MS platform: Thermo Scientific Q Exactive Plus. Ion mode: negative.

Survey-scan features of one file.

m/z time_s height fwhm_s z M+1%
164.957 45 2.1e6 2 - -
217.119 45 1.0e6 3 - -
145.062 46 3.4e7 2 1 5
184.061 46 5.6e6 2 - -
251.989 46 2.8e6 2 - -
303.120 46 1.9e6 2 - -
267.963 46 1.7e6 2 - -
127.051 46 1.7e6 2 - -
224.068 46 1.5e6 5 - -
202.012 46 1.5e6 2 - -
239.017 46 9.5e5 5 - -
132.030 47 1.2e8 3 1 4
174.088 47 4.7e7 4 1 6
131.082 47 3.3e7 3 1 5
96.969 47 2.5e7 4 - -
118.051 47 1.8e7 4 - -
88.040 47 1.1e7 3 - -
272.065 47 9.4e6 2 - -
266.005 47 3.9e6 3 - -
349.184 47 3.3e6 2 - -
385.092 47 2.9e6 3 - -
194.946 47 2.6e6 3 - -
301.065 47 2.6e6 2 - -
317.039 47 1.8e6 2 - -
212.062 47 1.7e6 2 - -
115.004 47 1.7e6 2 - -
236.077 47 1.5e6 4 - -
176.936 47 1.4e6 2 - -
359.097 47 1.3e6 2 - -
189.052 47 1.3e6 2 - -
216.928 47 1.2e6 3 - -
146.051 47 1.1e6 4 - -
226.039 47 1.1e6 2 - -
294.047 47 1.1e6 2 - -
114.019 47 1.0e6 2 - -
215.033 47 6.5e7 3 1 6
102.056 47 2.5e7 3 - -
128.035 47 2.5e7 3 1 5
225.062 47 2.4e7 4 1 7
147.049 47 1.9e7 3 1 13
243.018 47 1.2e7 3 - -
244.023 47 6.2e6 3 - -
110.985 47 5.7e6 4 - -
210.065 47 4.9e6 3 - -
326.109 47 4.5e6 4 - -
331.055 47 4.1e6 3 - -
315.081 47 4.1e6 3 - -
298.114 47 4.1e6 3 - -
176.056 47 4.0e6 3 - -
321.141 47 3.7e6 3 - -
377.085 47 3.7e6 2 - -
245.043 47 3.2e6 3 - -
204.004 47 3.0e6 3 - -
488.162 47 3.0e6 2 - -
88.988 47 2.8e6 4 - -
281.978 47 2.8e6 3 - -
291.049 47 2.6e6 2 - -
259.013 47 2.5e6 3 - -
146.040 47 2.4e6 2 - -
146.041 47 2.3e6 2 - -
286.081 47 2.1e6 2 - -
248.078 47 2.1e6 4 - -
233.078 47 2.1e6 4 - -
158.046 47 2.1e6 3 - -
379.101 47 2.0e6 2 - -
354.152 47 1.9e6 3 - -
175.072 47 1.8e6 3 - -
343.123 47 1.8e6 3 - -
206.067 47 1.7e6 4 - -
164.039 47 1.5e6 4 - -
253.056 47 1.4e6 3 - -
250.093 47 1.3e6 4 - -
439.086 47 1.3e6 3 - -
245.125 47 1.2e6 2 - -
379.082 47 1.2e6 2 - -
232.047 47 1.1e6 3 - -
490.178 47 1.1e6 2 - -
168.028 47 1.1e6 4 - -
213.007 48 5.0e7 3 1 5
193.035 48 1.9e7 4 1 7
235.039 48 1.5e7 3 - -
179.056 48 1.4e7 4 1 6
165.040 48 8.0e6 2 - -
173.057 48 6.1e6 2 - -
203.067 48 4.9e6 3 1 7
227.023 48 3.9e6 4 - -
277.033 48 3.8e6 4 1 9
197.013 48 3.3e6 2 - -
182.997 48 3.0e6 4 - -
274.105 48 2.4e6 4 - -
113.024 48 1.9e6 4 - -
387.114 48 1.6e6 4 - -
318.131 48 1.5e6 5 - -
284.099 48 1.1e6 4 - -
264.073 48 1.1e6 4 - -
341.073 48 1.0e6 4 - -
219.099 48 1.0e6 5 - -
214.033 48 1.0e6 4 - -
199.969 48 9.7e5 3 - -
256.059 49 4.1e7 3 1 8
308.099 49 4.1e7 3 1 13
195.051 49 1.3e7 4 1 7
367.136 49 9.4e6 3 - -
367.082 49 8.1e6 4 1 14
185.022 49 6.6e6 3 - -
139.007 49 5.6e6 3 - -
339.141 49 3.9e6 5 - -
159.077 49 3.5e6 2 - -
160.062 49 2.9e6 3 - -
353.120 49 2.9e6 2 - -
529.189 49 2.7e6 3 - -
418.112 49 2.7e6 3 - -
247.094 49 2.6e6 3 - -
390.152 49 2.6e6 2 - -
237.062 49 2.1e6 4 - -
131.035 49 1.9e6 4 - -
241.002 49 1.8e6 5 - -
187.019 49 1.7e6 3 - -
325.125 49 1.6e6 4 - -
190.072 49 1.6e6 4 - -
341.109 49 1.5e6 4 - -
242.052 49 1.4e6 2 - -
414.125 49 1.4e6 2 - -
480.113 49 1.0e6 3 - -
283.078 50 2.6e7 2 - -
266.088 50 1.8e7 3 1 8
220.083 50 8.1e6 3 1 9
149.045 50 7.6e6 4 1 5
428.141 50 5.8e6 3 - -
119.035 50 5.6e6 3 - -
318.059 50 4.9e6 4 - -
323.062 50 4.8e6 3 1 12
307.067 50 2.3e6 4 - -
101.024 50 2.2e6 7 - -
395.178 50 1.9e6 2 - -
275.089 50 1.8e6 4 - -
398.130 50 1.4e6 2 - -
400.146 50 1.1e6 4 - -
100.040 50 1.0e6 3 - -
244.094 50 9.7e5 4 - -
423.162 50 4.8e6 3 - -
225.007 50 4.5e6 4 1 6
207.051 50 3.9e6 4 1 7
209.067 50 1.7e6 7 - -
221.067 50 1.6e6 4 - -
235.046 50 1.6e6 4 - -
281.088 50 1.6e6 4 - -
217.083 50 1.6e6 4 - -
105.019 50 1.4e6 2 - -
323.098 50 1.3e6 4 - -
201.088 50 1.2e6 4 - -
251.078 50 1.2e6 5 - -
369.104 50 1.1e6 5 - -
305.135 50 1.1e6 4 - -
382.135 50 9.7e5 5 - -
133.014 51 3.1e8 4 - -
202.072 51 9.6e7 3 1 9
151.026 51 4.2e7 2 1 5
194.997 51 3.1e7 3 1 5
111.020 51 2.5e7 3 1 4
155.010 51 2.2e7 2 1 5
115.004 51 1.9e7 3 1 4
290.088 51 1.9e7 3 - -
135.031 51 8.6e6 3 - -
172.062 51 5.8e6 3 - -
147.030 51 5.1e6 3 1 6
335.062 51 4.8e6 3 1 15
405.151 51 4.7e6 2 1 18
354.105 51 4.6e6 3 - -
260.078 51 4.6e6 2 1 9
247.039 51 4.4e6 4 - -
261.062 51 4.2e6 4 1 13
148.044 51 3.8e6 2 - -
116.072 51 2.7e6 2 - -
292.104 51 2.6e6 2 - -
135.018 51 2.6e6 2 - -
267.073 51 2.3e6 6 1 10
349.071 51 2.3e6 3 - -
307.043 51 2.2e6 4 - -
191.020 51 2.2e6 3 - -
205.035 51 2.0e6 2 - -
243.062 51 2.0e6 3 - -
245.114 51 1.9e6 3 - -
407.167 51 1.7e6 2 - -
218.067 51 1.5e6 4 - -
495.183 51 1.5e6 2 - -
323.038 51 1.5e6 2 - -
358.089 51 1.4e6 2 - -
216.051 51 1.4e6 2 - -
301.043 51 1.3e6 4 - -
184.073 51 1.3e6 3 - -
229.083 51 1.2e6 4 - -
370.099 51 1.1e6 2 - -
280.104 51 1.1e6 4 - -
493.165 51 1.1e6 4 - -
246.062 51 1.0e6 2 - -
187.061 51 9.9e5 2 - -
247.046 51 9.9e5 4 - -
336.093 51 9.7e5 2 - -
273.146 51 9.6e5 3 - -
89.024 52 7.6e6 6 - -
188.056 52 3.5e6 3 - -
186.041 52 3.0e6 4 - -
145.014 52 1.7e6 3 - -
182.046 52 1.0e6 5 - -
87.009 53 1.6e6 9 - -
175.025 54 3.4e7 5 1 6
89.024 54 1.2e7 3 1 2
157.014 54 6.3e6 5 1 5
133.051 54 3.8e6 4 1 6
177.040 54 3.6e6 8 - -
161.046 54 2.6e6 9 - -
200.056 55 9.8e5 8 - -
130.087 56 3.3e6 5 1 6
188.093 56 2.5e6 7 1 8
99.009 56 1.8e6 7 - -
338.109 56 1.1e6 7 1 19
117.019 56 9.7e7 7 1 4
273.002 56 1.1e6 6 1 9
211.072 56 1.0e6 8 1 14
125.036 57 1.7e6 7 - -
257.028 57 1.1e6 6 1 11
164.072 61 1.5e6 9 - -
155.010 76 1.4e6 1 - -
202.072 77 1.4e8 3 1 9
151.026 77 1.2e8 3 1 5
290.088 77 2.2e7 3 1 12
89.024 77 2.2e7 3 1 3
135.031 77 2.1e7 3 1 5
111.020 77 2.0e7 3 1 4
167.021 77 1.8e7 3 1 6
147.030 77 1.6e7 3 1 5
354.105 77 1.6e7 3 1 13
405.151 77 1.5e7 3 1 17
148.044 77 8.3e6 3 1 4
133.051 77 7.9e6 3 1 4
186.041 77 7.6e6 3 1 6
260.077 77 5.9e6 3 1 11
128.035 77 5.8e6 3 1 6
247.039 77 5.3e6 3 1 8
172.062 77 4.8e6 3 1 6
155.046 77 4.4e6 3 1 6
161.045 77 3.2e6 3 1 7
122.025 77 2.9e6 3 - -
370.100 77 2.8e6 3 - -
243.062 77 2.3e6 3 1 9
129.019 77 2.2e6 3 - -
145.014 77 2.0e6 3 - -
335.062 77 2.0e6 3 1 14
493.166 77 1.9e6 3 - -
191.020 77 1.9e6 3 - -
218.067 77 1.9e6 3 1 8
216.051 77 1.7e6 3 - -
215.104 77 1.7e6 3 1 12
187.061 77 1.7e6 3 - -
446.141 77 1.6e6 3 - -
152.023 77 1.5e6 3 - -
174.041 77 1.4e6 3 - -
207.051 77 1.4e6 3 - -
292.104 77 1.4e6 3 1 14
163.061 77 1.4e6 3 - -
458.116 77 1.4e6 3 - -
349.071 77 1.3e6 3 1 18
307.043 77 1.3e6 3 1 15
442.121 77 1.3e6 3 - -
191.002 77 1.2e6 3 - -
229.083 77 1.1e6 3 - -
200.057 77 1.1e6 3 - -
335.049 77 1.1e6 3 - -
238.072 77 1.0e6 3 1 7
263.077 77 1.0e6 3 - -
158.046 77 9.9e5 3 - -
138.020 77 9.6e5 3 - -
177.040 77 2.6e6 5 1 6
243.099 77 1.6e6 5 1 12
188.056 79 8.9e6 4 1 7
205.035 81 1.3e6 4 1 7
180.067 82 4.6e7 4 1 9
245.114 82 2.3e6 4 1 10
361.141 82 1.2e6 4 1 19
115.004 86 6.9e6 4 1 4
335.146 86 2.6e6 4 1 14
118.023 87 5.3e6 4 - -
175.025 88 4.3e7 7 1 6
157.014 88 7.9e6 7 1 6
292.104 88 3.9e6 5 1 13
89.024 88 1.5e6 22 - -
117.019 89 1.6e8 6 1 5
99.009 89 3.2e6 6 1 3
245.114 94 1.7e6 6 1 10
130.087 97 8.1e6 6 1 7
161.046 97 2.0e6 5 1 6
259.130 97 1.1e6 5 1 11
125.036 100 6.9e6 8 1 5
180.053 104 2.7e6 7 1 6
251.079 104 1.2e6 7 1 10
188.093 106 2.2e6 5 1 8
103.040 115 1.4e6 5 1 4
267.074 115 2.5e6 7 1 11
211.073 119 2.1e6 7 1 10
202.072 124 1.1e6 8 1 9
131.035 134 6.6e6 8 1 6
165.042 141 1.5e6 8 - -
115.040 143 1.6e6 9 - -
165.042 145 2.4e6 6 1 6
115.040 149 3.3e6 8 1 5
164.072 151 8.7e6 6 1 9
164.072 153 1.0e7 3 - -
287.088 157 1.7e6 10 1 12
304.079 158 1.8e6 9 1 10
164.072 162 2.3e7 8 1 10
131.035 167 3.1e6 10 - -
131.035 179 4.4e6 8 - -
158.082 183 9.8e5 6 1 7
87.045 185 1.1e6 3 - -
131.035 186 1.2e7 6 1 5
87.045 187 1.1e6 3 1 5
187.109 193 1.1e6 8 1 9
218.103 205 3.9e6 10 1 10
283.040 229 1.0e6 5 1 11
206.046 234 2.4e6 5 1 11
277.120 236 1.6e6 6 1 15
117.056 237 2.4e6 6 - -
231.135 244 1.3e6 6 1 11
117.056 249 1.0e7 4 1 6
149.028 251 1.6e6 4 - -
145.051 252 4.6e6 5 1 6
195.052 252 2.2e6 5 1 7
149.028 254 2.1e6 3 1 5
243.135 263 2.4e6 4 1 11
306.131 263 1.3e6 4 1 11
254.067 265 2.2e6 3 1 12
145.051 265 6.3e6 4 1 6
203.083 272 2.0e7 4 1 12
181.051 272 4.8e6 5 - -
407.173 272 1.8e6 3 1 23
389.193 272 1.0e6 28 1 19
251.114 273 1.6e6 3 1 11
181.051 274 1.0e7 3 1 9
227.140 275 4.9e6 12 1 12
227.104 293 2.9e6 5 1 11
478.204 294 9.7e5 3 1 19
245.151 295 1.2e6 5 1 13
391.209 296 1.0e6 10 1 17
129.056 297 1.2e7 4 - -
129.056 299 1.4e7 3 1 7
272.079 306 1.4e6 4 1 11
257.151 308 1.1e6 4 1 12
295.140 308 1.6e6 3 1 12
287.162 317 1.1e6 3 1 13
165.020 328 1.1e6 6 - -
261.088 329 1.8e6 3 1 14
129.056 330 1.5e7 6 1 6
405.224 330 1.8e6 10 1 19
165.019 333 2.6e6 6 - -
339.166 336 1.7e6 3 1 15
268.135 337 3.6e6 3 1 14
223.109 340 1.9e6 3 1 12
460.230 340 1.1e6 3 1 22
165.019 341 1.3e7 3 1 8
305.070 341 3.1e6 3 1 13
121.030 341 2.1e6 4 1 7
261.125 341 1.0e6 30 1 15
301.177 341 2.1e6 3 1 15
229.098 343 8.8e6 4 1 20
131.071 357 2.9e6 3 - -
301.177 359 2.4e6 3 1 14
383.193 359 1.5e6 3 1 17
285.171 361 4.6e6 3 1 16
448.230 361 3.1e6 3 1 21
229.098 361 2.6e6 4 1 14
131.071 362 7.4e6 5 - -
121.030 362 9.6e5 5 - -
131.071 368 2.0e7 8 1 0
132.075 368 1.3e6 8 1 2
121.030 369 3.2e6 5 1 7
301.177 369 1.2e6 3 1 15
458.003 373 1.2e6 4 1 14
300.136 373 9.6e5 10 1 18
131.071 374 1.5e7 4 - -
241.087 376 2.0e6 3 1 15
427.219 379 1.4e6 3 1 19
159.066 391 2.0e6 8 - -
172.098 393 1.3e6 4 1 8
159.066 394 4.9e6 3 1 8
285.100 394 1.4e6 3 1 13
471.245 397 1.2e6 3 1 22
309.125 398 5.3e6 3 1 19
209.046 400 2.4e6 3 1 11
253.072 409 9.8e5 3 1 11
241.108 412 2.2e6 4 1 13
323.161 412 1.1e6 3 1 15
515.271 413 1.2e6 3 1 23
321.146 414 7.8e6 7 1 17
173.082 416 1.8e6 4 1 7
389.081 417 2.0e6 3 1 19
166.059 419 1.3e6 3 - -
166.059 421 2.2e6 5 - -
165.056 426 3.9e7 4 1 10
211.061 426 4.0e6 3 1 11
